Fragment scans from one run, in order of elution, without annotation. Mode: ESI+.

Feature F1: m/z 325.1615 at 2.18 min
    Peak m/z    Intensity
-------------------------
    114.0951           24
    133.0992           22
    152.0967           25
    153.0511           18
    207.0988           16
    211.0582           16
    230.1588           30
    241.0772           19
    261.1987           22
    265.1076           20
    267.1186           18
    275.0863           16
    307.1257           19
    308.1456           22
    309.1638           18
    323.1104           31
    323.1534           23
    325.1617          100

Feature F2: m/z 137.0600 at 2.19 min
    Peak m/z    Intensity
-------------------------
     76.1035            5
     84.9607           16
     94.0502           17
     95.0513           15
    122.0376            9
    135.0569           14
    137.0579          100

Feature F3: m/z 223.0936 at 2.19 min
    Peak m/z    Intensity
-------------------------
    119.0857           18
    125.0256           17
    143.0594           24
    168.0406           15
    171.1084           13
    174.1436           22
    176.0462           15
    183.0567           15
    184.0732           13
    185.0804           15
    196.9743           17
    206.0912           17
    208.0744           19
    211.0553           26
    214.0836           15
    219.8181           14
    220.0573           22
    223.0934          100

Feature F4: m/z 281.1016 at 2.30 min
    Peak m/z    Intensity
-------------------------
    159.0791           20
    168.0692           21
    171.1034           18
    184.0815           21
    185.0811           54
    186.0293           21
    189.0401           22
    202.0459           19
    207.0675           18
    219.0690           19
    221.0394           18
    223.0483           19
    234.0547           21
    259.0650           34
    263.0893          100
    268.0733           51
    277.0819           47
    281.1027           32

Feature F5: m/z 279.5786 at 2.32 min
    Peak m/z    Intensity
-------------------------
     95.0436           41
     96.0930           50
    152.0820           55
    165.1080           72
    167.0745           41
    175.0752           41
    183.0668           86
    185.0759           52
    187.1227           47
    234.1506           47
    237.0284           61
    237.0499           44
    243.1604           53
    245.1106           44
    248.0157           47
    259.0660           52
    263.1270           89
    268.0693          100

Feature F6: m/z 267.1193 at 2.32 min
    Peak m/z    Intensity
-------------------------
    105.0703           14
    124.9945           13
    139.1093           14
    141.1129           11
    152.0403           19
    159.1141           15
    189.0099           13
    191.0688           15
    207.0559           14
    222.1243           22
    233.0837           16
    238.9978           16
    247.1446           14
    249.1428           18
    250.1246           15
    251.0925           18
    259.0686           13
    267.1225          100

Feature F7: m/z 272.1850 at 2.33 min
    Peak m/z    Intensity
-------------------------
     99.0435           15
    109.0615           14
    109.0948           12
    151.0376           13
    153.0536           11
    153.0881           11
    156.1613           17
    177.0041           17
    178.0362           13
    181.0462           15
    181.0837           17
    208.0342           14
    233.1262           15
    251.1083           16
    253.1568           15
    254.1374           11
    255.1639           17
    272.1843          100

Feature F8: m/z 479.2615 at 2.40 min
    Peak m/z    Intensity
-------------------------
    151.0398           11
    167.0300            7
    201.1409            5
    209.0779            6
    225.1049            7
    227.0572            6
    231.0325            6
    249.0671            8
    251.1246          100
    252.1309           14
    253.1276            6
    267.1233            9
    269.1205            6
    275.0779            6
    283.0569            9
    284.0596            5
    295.1137            6
    297.0876            7

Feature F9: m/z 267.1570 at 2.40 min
    Peak m/z    Intensity
-------------------------
    141.0914           10
    159.0812           12
    167.1037           10
    168.0688           12
    177.0939            9
    179.1084           11
    185.0605           11
    191.0741           10
    209.0088            9
    216.0518           10
    248.1000           11
    249.0703           18
    249.1082           12
    249.1488           11
    250.1116           10
    251.0953           15
    251.1288           13
    267.1552          100

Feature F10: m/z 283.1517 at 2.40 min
    Peak m/z    Intensity
-------------------------
    111.0440           10
    112.0894           10
    121.0648            9
    123.0383            9
    138.0588            9
    139.0809           10
    186.0995           10
    189.8538           10
    209.1213           10
    223.0947           14
    240.0978           10
    249.1465           14
    251.0101           12
    253.1982           10
    263.1589           10
    265.1432           10
    267.1591           16
    283.1501          100

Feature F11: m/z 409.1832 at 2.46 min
    Peak m/z    Intensity
-------------------------
     85.0269           10
    101.0594           18
    167.1179           11
    169.0879           12
    175.0674           11
    183.1055           12
    200.1033           11
    209.0777           23
    209.1101           10
    213.1147           11
    217.0663           13
    228.0671           11
    260.1315           11
    265.1242           13
    268.0833           18
    295.1315           14
    313.1054           12
    409.1841          100

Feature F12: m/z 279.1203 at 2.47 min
    Peak m/z    Intensity
-------------------------
    129.0705           30
    134.0360           25
    160.0627           27
    160.0829           32
    169.1579           31
    203.0688           27
    205.0750           29
    207.1220           31
    207.2080           30
    217.1250           29
    219.2135           28
    221.0809           27
    233.0109           34
    243.1267           61
    244.1702           38
    261.1282          100
    270.1348           27
    279.1201           49

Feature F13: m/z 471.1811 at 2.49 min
    Peak m/z    Intensity
-------------------------
     85.0305           13
     96.0188           12
    108.8952           19
    182.0847           12
    184.8117           13
    192.0833           13
    193.0505           14
    193.0809           12
    211.0786           16
    221.0778           16
    237.1266           17
    259.0789           21
    265.1418           13
    283.1509           19
    325.1651           12
    331.1500           13
    441.1751           14
    471.1835          100

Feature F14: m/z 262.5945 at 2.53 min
    Peak m/z    Intensity
-------------------------
    121.0934           34
    128.0257           35
    136.0795           37
    139.0740           31
    145.1032           39
    148.1197           32
    175.0761           39
    177.0153           38
    188.0664           34
    191.0641           39
    220.0662           37
    228.0759           33
    229.1185           48
    236.1400           45
    242.0987           41
    247.1331           45
    251.0858          100
    260.0921           52

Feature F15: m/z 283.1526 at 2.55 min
    Peak m/z    Intensity
-------------------------
     79.0448            8
     86.0545            9
    107.0514            8
    133.0646           10
    133.0853            9
    143.0760            9
    184.0704            9
    185.1066            9
    191.0632            8
    196.0585            8
    206.0711            9
    247.1005            9
    247.1299           13
    251.0843           15
    262.0857           10
    265.1389           20
    266.1447           10
    283.1519          100

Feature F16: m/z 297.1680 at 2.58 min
    Peak m/z    Intensity
-------------------------
     87.0377            8
     95.0486           10
     99.0424            9
    134.0507            9
    145.0479            9
    149.0598           12
    159.0738            9
    166.0919            9
    173.0990           11
    191.1029           21
    203.0678           15
    210.1910            9
    217.1187           15
    225.0602           11
    235.1310           14
    245.1114           23
    260.1953           11
    297.1663          100

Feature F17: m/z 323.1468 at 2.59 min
    Peak m/z    Intensity
-------------------------
    110.1059           15
    114.0907           15
    136.0770           17
    152.0450           19
    167.0300           16
    169.1109           16
    181.0808           21
    185.0768           17
    188.0635           21
    193.0849           15
    230.0801           14
    250.0770           18
    267.1216           14
    304.1626           15
    305.1324           19
    307.1429           22
    321.1255           24
    323.1454          100

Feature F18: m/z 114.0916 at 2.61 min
    Peak m/z    Intensity
-------------------------
     97.0147           16
    114.0911          100

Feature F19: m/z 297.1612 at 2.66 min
    Peak m/z    Intensity
-------------------------
    107.0496           35
    113.0658           18
    121.0584           17
    129.0750           20
    133.0464           21
    143.1071           25
    153.0906           19
    173.0522           17
    195.1007           18
    199.0757           18
    203.0125           18
    231.0586           21
    231.0905           18
    250.1121           22
    279.1330           29
    280.1466           29
    295.1528           20
    297.1653          100

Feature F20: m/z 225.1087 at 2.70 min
    Peak m/z    Intensity
-------------------------
     81.0689           18
     99.0460           59
     99.0653           17
    101.0573           18
    109.0659           16
    112.8752           19
    123.0789           35
    123.1164           23
    127.1100           32
    145.1008           20
    149.0974           19
    171.1110           17
    183.1058           16
    189.1257           17
    191.1486           17
    207.1345           44
    209.1536          100
    225.1095           54

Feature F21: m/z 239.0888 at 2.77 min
    Peak m/z    Intensity
-------------------------
    105.0561           19
    109.0616           18
    121.0628           21
    125.0925           14
    141.0917           22
    168.9610           16
    175.0410           10
    177.0889           22
    181.0838           21
    187.0757           16
    202.0942           13
    208.1004           13
    211.1365           17
    220.1047           12
    221.1193           20
    222.1570           17
    226.9856           17
    239.0925          100

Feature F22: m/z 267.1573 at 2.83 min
    Peak m/z    Intensity
-------------------------
    112.0472           16
    117.0687           16
    127.0757           24
    141.0914           14
    145.1031           18
    147.0768           15
    151.1144           14
    153.0806           14
    159.1139           17
    185.1304           14
    189.1260           16
    192.1106           22
    207.1359           17
    231.0265           14
    249.1108           15
    251.1300           16
    258.0794           14
    267.1552          100

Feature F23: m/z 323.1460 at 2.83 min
    Peak m/z    Intensity
-------------------------
     81.0743           17
    166.9811           18
    169.0695           16
    177.0939           17
    181.0835           21
    188.0853           19
    195.0309           19
    202.9923           17
    212.0718           17
    258.0794           28
    259.1779           17
    261.0697           19
    265.1852           17
    271.1630           30
    305.1394           26
    306.1734           17
    307.1150           17
    323.1453          100

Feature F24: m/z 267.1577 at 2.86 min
    Peak m/z    Intensity
-------------------------
     93.0671           34
    101.0639           30
    107.0880           43
    109.0645           41
    121.0650           36
    135.0478           31
    135.0809           31
    147.1163           54
    148.0883           34
    149.1201           30
    150.0993           41
    169.1138           34
    191.1060           47
    231.1497           52
    237.1134           59
    242.1919           32
    249.1172          100
    250.1129           32

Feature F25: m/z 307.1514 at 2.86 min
    Peak m/z    Intensity
-------------------------
    123.1158            9
    155.0236            8
    167.0631            9
    171.0226           10
    173.1308           11
    181.0945            9
    223.1287            8
    249.1104            8
    250.1846            9
    258.0895            8
    272.1449           11
    287.1160            8
    289.1137            9
    289.1484            9
    291.1558           10
    291.2034            8
    305.1502           13
    307.1532          100

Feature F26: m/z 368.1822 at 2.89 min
    Peak m/z    Intensity
-------------------------
    133.1042           29
    151.0769           17
    165.0570           13
    165.0928           14
    181.0490           13
    191.1426           21
    193.1309           22
    209.1544           20
    218.0998           20
    218.1310           38
    219.1221           15
    219.2046           19
    236.1404          100
    237.1388           32
    250.1500           13
    281.1276           14
    333.1973           13
    351.2129           17

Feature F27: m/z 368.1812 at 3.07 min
    Peak m/z    Intensity
-------------------------
     85.0615           12
    168.1513           13
    209.0734           18
    209.1522           18
    211.0833           13
    218.0938           15
    218.1279           33
    219.0772           17
    236.1370          100
    237.1407           33
    253.1357           16
    297.0770           13
    305.0678           12
    315.2754           12
    349.1599           17
    351.2241           15
    366.1984           20
    368.1808           24

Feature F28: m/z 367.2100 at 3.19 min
    Peak m/z    Intensity
-------------------------
    113.0531           12
    155.0484           15
    165.0891           14
    181.0542           12
    189.0952           12
    203.0976           12
    212.0866           14
    221.1134           15
    235.1435           12
    251.1304           13
    268.1515           13
    288.1257           12
    331.1917           12
    351.1837           16
    353.0787           12
    365.1491           20
    365.2007           16
    367.2105          100

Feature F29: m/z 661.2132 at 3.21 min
    Peak m/z    Intensity
-------------------------
    167.0711           14
    177.0538           37
    181.0236           15
    181.0522          100
    195.1373           14
    199.0592           20
    207.1080           22
    208.0818           15
    239.0999           16
    273.1131           21
    319.1158           30
    321.1650           18
    332.1589           17
    335.1872           14
    340.1147           14
    343.1025           83
    351.1895           21
    536.6667           14

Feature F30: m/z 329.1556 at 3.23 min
    Peak m/z    Intensity
-------------------------
     83.0507           29
     85.0492           25
    107.0457           26
    155.1029           27
    189.0845           26
    195.1403           39
    199.1444           24
    200.0673           28
    207.1341           24
    211.1227           25
    213.1095           25
    268.0742           25
    279.1651           27
    293.1812           32
    295.1824           25
    311.1396           32
    311.1826           49
    329.1581          100

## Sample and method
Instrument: maXis
Sample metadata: method: reverse phase C18, positive ESI, Maxis Impact II; run type: blank
Study: Lululemon clothes study
